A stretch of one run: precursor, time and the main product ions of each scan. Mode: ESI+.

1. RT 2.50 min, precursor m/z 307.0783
{"mzs": [152.0582,136.0625,153.0424,241.0647,269.0500,242.0703,134.0615,153.0680,155.0453,191.0894,178.0524,135.0621,225.0728,130.0862,170.0647,287.0705,158.0909,175.1224],
 "intensities": [100,78,31,19,19,16,12,12,12,10,10,10,10,10,10,10,9,9]}

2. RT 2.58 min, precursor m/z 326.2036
{"mzs": [293.0508,311.0644,265.0600,249.0639,283.0662,196.0371,209.0713,267.0741,193.0732,221.0700,168.0660,237.0738,214.0508,182.1153,192.0645,180.0438,110.0713,152.0498],
 "intensities": [100,45,44,28,19,15,15,12,9,9,7,5,5,5,4,4,4,4]}

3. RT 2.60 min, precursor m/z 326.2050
{"mzs": [293.0532,249.0661,311.0636,265.0601,196.0395,283.0699,267.0767,209.0728,193.0755,192.0697,224.0327,237.0607,180.0392,221.0678,136.0360,134.0600,170.0593,246.0396],
 "intensities": [100,39,32,31,13,10,9,8,8,7,6,6,4,4,3,3,3,3]}

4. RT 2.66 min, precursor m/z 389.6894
{"mzs": [196.0602,178.0500,136.0374,197.0630,179.0515,243.1312,370.0753,215.1384,129.0639,195.0732,244.1627,187.1389,129.1023,169.1337,198.0596,369.0618,208.0595,133.0893],
 "intensities": [100,91,14,9,6,5,5,4,4,4,4,4,4,4,4,4,4,4]}

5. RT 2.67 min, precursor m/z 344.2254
{"mzs": [302.1307,327.1215,325.0828,259.1170,327.0595,200.1344,232.1106,201.1219,308.0774,132.0478,303.1304,297.1604,309.0565,215.0708,307.0667,194.0699,213.1286,284.1206],
 "intensities": [100,97,91,55,51,38,37,24,24,20,20,19,19,18,17,16,16,16]}

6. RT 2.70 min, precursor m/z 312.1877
{"mzs": [297.0477,279.0369,166.0539,235.0462,293.0569,265.0638,269.0547,310.0856,251.0392,116.0710,253.1516,110.0745,148.0372,120.0803,213.1151,310.1561,220.0540,136.0720],
 "intensities": [100,63,11,9,9,8,7,7,6,6,5,4,4,4,4,4,4,4]}

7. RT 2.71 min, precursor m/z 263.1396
{"mzs": [166.0497,148.0400,170.0567,120.0442,148.0772,171.0853,197.1026,120.0823,234.0732,103.0552,245.0558,104.0573,130.0675,219.1123,134.0235,155.0784,178.0418,167.0518],
 "intensities": [100,55,28,26,12,10,10,9,9,9,8,7,7,7,7,7,7,7]}

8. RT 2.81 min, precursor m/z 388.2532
{"mzs": [178.0484,196.0590,136.0383,152.0716,154.0478,108.0414,351.0570,89.0595,369.0645,150.0549,110.0700],
 "intensities": [100,58,47,6,5,4,3,3,3,3,2]}

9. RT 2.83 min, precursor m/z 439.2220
{"mzs": [245.1855,196.0579,215.1421,246.1856,201.1305,439.2233,278.1861,264.1359,141.0569,240.1343,86.0962,155.0820,437.2052,143.1178,308.1604,121.0839,147.1082,253.1675],
 "intensities": [100,16,14,14,12,11,10,10,10,9,9,9,9,8,8,8,8,7]}

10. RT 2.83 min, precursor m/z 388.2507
{"mzs": [178.0499,136.0394,196.0603,152.0715,108.0437,373.0977,154.0467,143.1163,194.1236],
 "intensities": [100,58,56,9,6,3,2,2,2]}

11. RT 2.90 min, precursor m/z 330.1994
{"mzs": [293.0524,311.0660,152.0347,265.0566,136.0373,162.0157,237.0667,312.0634,249.0653,266.0609,283.0692,83.0473,108.0411,187.1454,194.0592,209.0697,295.0673,218.0807],
 "intensities": [100,38,31,30,25,18,18,17,16,16,14,14,13,13,12,12,12,11]}

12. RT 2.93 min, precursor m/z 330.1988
{"mzs": [136.0382,152.0325,293.0506,134.0225,154.0512,311.0673,265.0591,246.0748,266.0635,249.0647,108.0421,267.0720,250.0693,106.0285,218.0817,163.0395,294.0526,115.0369],
 "intensities": [100,62,49,32,25,23,17,16,16,15,14,13,13,12,11,11,9,9]}

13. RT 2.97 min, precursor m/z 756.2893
{"mzs": [316.1011,298.0887,196.0601,154.0490,203.0884,143.0705,280.0793,299.0887,317.1030,178.0497,220.0582,97.0288,185.0820,302.1337,113.0587,221.0962,85.0303,261.1355],
 "intensities": [100,56,30,25,21,20,13,13,13,10,10,9,7,5,5,5,5,4]}

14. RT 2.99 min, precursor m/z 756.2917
{"mzs": [316.0983,298.0887,143.0689,203.0919,196.0605,280.0774,317.1026,299.0942,145.0490,154.0441,220.0590,166.0480,185.0790,173.0796,85.0304,113.0597,127.0410,208.0596],
 "intensities": [100,74,33,28,27,23,19,16,14,13,13,11,11,11,8,8,7,7]}

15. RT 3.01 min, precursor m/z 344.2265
{"mzs": [307.0676,325.0777,279.0742,263.0786,308.0714,297.0830,281.0901,251.0820,280.0763,326.0786,207.0887,264.0842,186.1252,224.0311,98.0262,235.0863,196.0382,157.0763],
 "intensities": [100,62,45,32,23,17,16,9,9,8,8,8,8,6,6,6,6,6]}

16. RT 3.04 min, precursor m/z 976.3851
{"mzs": [316.1022,143.0674,298.0873,203.0887,185.0785,536.1992,221.1002,317.1062,279.1468,144.0710,280.0779,154.0466,196.0581,101.0589,518.1734,323.1388,261.1329,594.2279],
 "intensities": [100,35,27,25,22,20,14,14,12,10,10,10,9,9,8,7,7,7]}

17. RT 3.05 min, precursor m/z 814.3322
{"mzs": [316.1018,298.0900,143.0698,185.0808,299.0915,154.0495,196.0592,280.0786,85.0296,536.1920,317.0991,318.1005,127.0369,167.0686,814.3388,161.0759,444.2100,255.1096],
 "intensities": [100,53,28,22,15,12,9,7,7,6,6,6,5,5,5,5,5,5]}

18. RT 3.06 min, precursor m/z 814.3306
{"mzs": [316.1025,143.0701,298.0893,154.0496,280.0780,196.0609,317.1039,185.0816,161.0813,178.0491,262.0611,139.0752,279.1424,243.1233,97.0301,166.0510,536.2047,203.0894],
 "intensities": [100,49,42,23,17,15,13,7,7,7,6,6,5,5,5,5,4,4]}

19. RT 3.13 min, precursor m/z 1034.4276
{"mzs": [316.1021,536.2046,279.1430,143.0685,203.0897,185.0815,221.1050,280.0825,154.0476,317.1007,298.0908,243.1293,281.0824,224.0986,173.0928,261.0874,374.1369,144.0758],
 "intensities": [100,31,29,23,21,20,20,19,16,15,12,12,11,7,7,7,7,7]}

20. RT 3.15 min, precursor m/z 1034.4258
{"mzs": [316.0994,143.0692,298.0920,317.1014,221.1005,203.0923,536.1871,279.1401,185.0802,280.0810,154.0478,518.1757,220.0623,243.1207,114.0606,537.1860,178.0548,441.2354],
 "intensities": [100,49,37,35,30,23,23,20,16,14,14,11,10,9,9,8,7,7]}

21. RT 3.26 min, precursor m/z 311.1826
{"mzs": [166.0484,148.0368,235.1172,110.0691,180.0467,135.0283,284.1410,120.0790,180.1064,251.1356,181.1026,181.0582,86.0985,309.1769,240.0625,219.0344,116.0769,193.0517],
 "intensities": [100,62,13,11,8,7,7,7,7,7,7,6,6,5,5,5,5,5]}

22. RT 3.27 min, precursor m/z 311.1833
{"mzs": [166.0508,148.0389,120.0432,162.0512,153.0432,180.0656,197.0992,192.0627,131.0668,136.0374,309.0847,100.0733,111.0805,142.0830,120.0803,129.1013,123.0454,178.1388],
 "intensities": [100,73,13,12,11,8,8,7,6,6,6,6,6,6,6,5,5,5]}

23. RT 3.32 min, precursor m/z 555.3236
{"mzs": [267.1251,86.0975,311.1758,187.1435,268.1293,275.1012,227.0808,113.0712,243.1364,439.2502,235.1731,266.0951,196.0556,217.0884,201.1238,203.1029,110.0706,114.0896],
 "intensities": [100,53,15,13,9,9,9,8,8,8,8,7,7,7,7,7,6,6]}

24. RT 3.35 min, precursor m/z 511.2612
{"mzs": [267.1212,120.0796,301.1172,269.1323,86.0968,120.0455,183.1470,143.1168,241.0819,197.1295,268.1162,243.1327,130.0639,304.1367,136.0775,132.1051,266.0985,276.0599],
 "intensities": [100,26,20,17,15,14,12,12,11,10,10,10,9,8,8,8,8,8]}

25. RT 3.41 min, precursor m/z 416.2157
{"mzs": [273.1199,255.1092,274.1155,256.1098,120.0758,126.0929,159.0923,136.0735,227.1163,275.1166,157.0781,223.1021,142.0621,136.0359,145.1012,199.0857,213.0999,228.1140],
 "intensities": [100,41,18,9,5,5,5,5,4,4,3,3,3,3,3,3,3,3]}

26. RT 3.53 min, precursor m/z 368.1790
{"mzs": [335.1012,353.1129,334.0812,291.1128,307.1065,265.0593,352.0916,309.1232,237.0658,333.0897,187.1436,351.0986,325.1190,179.0704,283.0634,290.0913,279.0392,192.0638],
 "intensities": [100,62,28,23,14,13,11,8,5,5,5,4,4,4,4,4,3,3]}

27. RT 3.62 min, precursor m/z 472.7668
{"mzs": [317.1115,428.2573,299.0988,242.1463,243.1328,101.0718,197.1269,470.1932,318.1175,169.1359,132.1024,329.1119,229.1163,311.1041,231.1056,411.2363,335.1139,471.2197],
 "intensities": [100,20,19,17,10,10,7,7,6,6,5,5,5,5,4,4,4,4]}

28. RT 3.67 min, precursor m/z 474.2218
{"mzs": [317.1092,299.0987,318.1146,300.1035,281.0900,236.1258,215.1347,319.1112,136.0753,133.0633,158.0896,129.0985,217.1351,220.1325,243.1326,137.0555,169.0510,253.0991],
 "intensities": [100,79,17,16,8,5,4,4,3,3,3,3,2,2,2,2,2,2]}

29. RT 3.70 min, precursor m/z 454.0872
{"mzs": [400.0513,436.1114,418.0656,418.0923,180.0662,416.0850,434.0991,419.0716,401.0510,162.0506,120.0827,372.0597,390.1043,421.1440,419.1120,420.1072,187.1440,182.0802],
 "intensities": [100,55,53,34,27,20,19,16,14,12,11,10,10,9,9,9,8,8]}

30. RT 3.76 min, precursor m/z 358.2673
{"mzs": [180.0641,162.0542,134.0595,106.0665,279.0420,339.0601,321.0495,321.0836,177.0545,91.0576,107.0363,153.0452,322.0533,129.0997,265.0543,86.0952,297.0484,277.0604],
 "intensities": [100,95,30,23,15,15,14,8,7,6,6,6,6,6,6,6,6,6]}

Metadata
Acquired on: maXis
Study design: Fecal sample LC-MS/MS data from patients with varying inflammatory bowel disease severity.
Run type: blank
Study: IBD Severity
MassIVE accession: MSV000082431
